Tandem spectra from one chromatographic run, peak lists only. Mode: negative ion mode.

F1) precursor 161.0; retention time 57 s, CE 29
100.8:2%|116.7:100%|130.8:3%.

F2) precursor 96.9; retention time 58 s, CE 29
52.8:2%|96.7:100%.

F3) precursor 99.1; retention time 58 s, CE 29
54.7:4%|98.7:100%.

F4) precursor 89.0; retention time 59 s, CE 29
74.9:1%|88.7:100%.

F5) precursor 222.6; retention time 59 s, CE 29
161.0:8%|178.6:100%|200.0:3%|204.9:6%|209.0:7%|210.0:4%|222.8:11%.

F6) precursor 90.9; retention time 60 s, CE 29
72.9:1%|90.8:100%.

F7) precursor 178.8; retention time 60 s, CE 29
134.6:100%|160.8:5%.

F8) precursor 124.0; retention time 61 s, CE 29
61.7:100%|79.2:19%|79.8:54%|104.9:3%|123.9:10%.

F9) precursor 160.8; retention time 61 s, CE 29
116.7:100%|130.9:4%|132.9:3%.

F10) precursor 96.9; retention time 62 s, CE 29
52.8:2%|96.9:100%.

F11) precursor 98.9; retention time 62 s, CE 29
54.8:3%|98.9:100%.

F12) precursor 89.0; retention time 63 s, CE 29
71.0:1%|88.8:100%.

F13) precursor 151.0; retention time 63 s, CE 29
99.9:3%|150.8:100%.

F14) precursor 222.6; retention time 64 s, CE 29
130.8:3%|149.0:4%|152.2:3%|161.0:4%|177.4:2%|178.7:100%|181.0:6%|185.9:6%|191.0:8%|204.5:5%|205.1:9%|209.0:8%|222.6:19%.

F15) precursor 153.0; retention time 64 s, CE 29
50.8:18%|51.9:31%|99.8:7%|101.0:8%|108.8:2%|124.0:1%|133.1:1%|134.9:1%|152.9:100%.

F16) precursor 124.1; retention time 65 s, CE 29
61.7:100%|79.0:12%|79.7:66%|103.9:2%|104.9:5%|123.8:14%.

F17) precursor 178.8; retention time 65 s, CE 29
134.7:100%|142.8:2%|160.8:5%.

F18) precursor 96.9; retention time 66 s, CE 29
52.8:2%|96.7:100%.

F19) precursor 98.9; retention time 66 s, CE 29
54.8:4%|98.7:100%.

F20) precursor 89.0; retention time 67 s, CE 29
70.9:1%|88.8:100%.

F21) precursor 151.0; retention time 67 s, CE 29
88.7:2%|98.7:2%|99.7:16%|100.8:2%|105.8:1%|107.0:1%|107.8:1%|112.9:1%|118.7:2%|121.9:6%|130.9:3%|132.1:2%|132.9:6%|135.8:3%|151.0:100%.

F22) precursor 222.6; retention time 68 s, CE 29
112.8:3%|149.0:2%|178.7:100%|179.3:3%|199.9:3%|204.9:10%|209.0:5%|209.9:3%|222.9:10%.

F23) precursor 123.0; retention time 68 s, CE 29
58.9:3%|77.7:26%|104.1:1%|105.2:7%|106.0:1%|122.9:100%.

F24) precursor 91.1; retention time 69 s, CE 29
60.9:4%|73.0:7%|89.0:100%.

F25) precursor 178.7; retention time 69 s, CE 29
118.8:2%|134.9:100%|161.0:6%.

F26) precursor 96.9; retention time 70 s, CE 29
52.8:2%|96.7:100%.

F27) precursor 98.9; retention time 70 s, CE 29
54.7:4%|98.7:100%.

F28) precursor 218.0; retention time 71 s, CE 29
120.9:100%.

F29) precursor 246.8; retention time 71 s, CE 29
161.0:44%|202.9:100%|228.0:3%.

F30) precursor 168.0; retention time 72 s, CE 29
123.9:100%|147.9:64%.

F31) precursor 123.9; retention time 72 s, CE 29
61.7:100%|79.5:75%|104.9:3%|123.9:14%.

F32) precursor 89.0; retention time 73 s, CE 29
60.9:1%|75.9:1%|88.8:100%.

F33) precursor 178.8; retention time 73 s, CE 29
92.9:6%|119.1:6%|134.8:100%|135.9:6%|143.0:2%|161.0:5%|163.0:44%.

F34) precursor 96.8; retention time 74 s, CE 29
52.8:2%|96.7:100%.

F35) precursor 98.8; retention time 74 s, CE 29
54.8:3%|98.8:100%.

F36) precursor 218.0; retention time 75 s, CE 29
120.7:100%.

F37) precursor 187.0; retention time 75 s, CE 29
124.9:100%|126.0:5%|168.9:8%|186.9:4%.

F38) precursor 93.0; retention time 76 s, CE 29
91.8:3%|92.9:100%.

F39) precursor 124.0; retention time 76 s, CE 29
61.7:100%|79.5:72%|103.8:2%|104.8:5%|123.8:13%.

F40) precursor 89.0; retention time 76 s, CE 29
70.9:1%|74.9:1%|88.8:100%.

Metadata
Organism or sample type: Nicotiana tabacum
Material: leaf
Strain: White Burley
Method: LC-MS negative ion mode, Thermo LTQ
Study: M-CMV infected Nicotiana tabacum
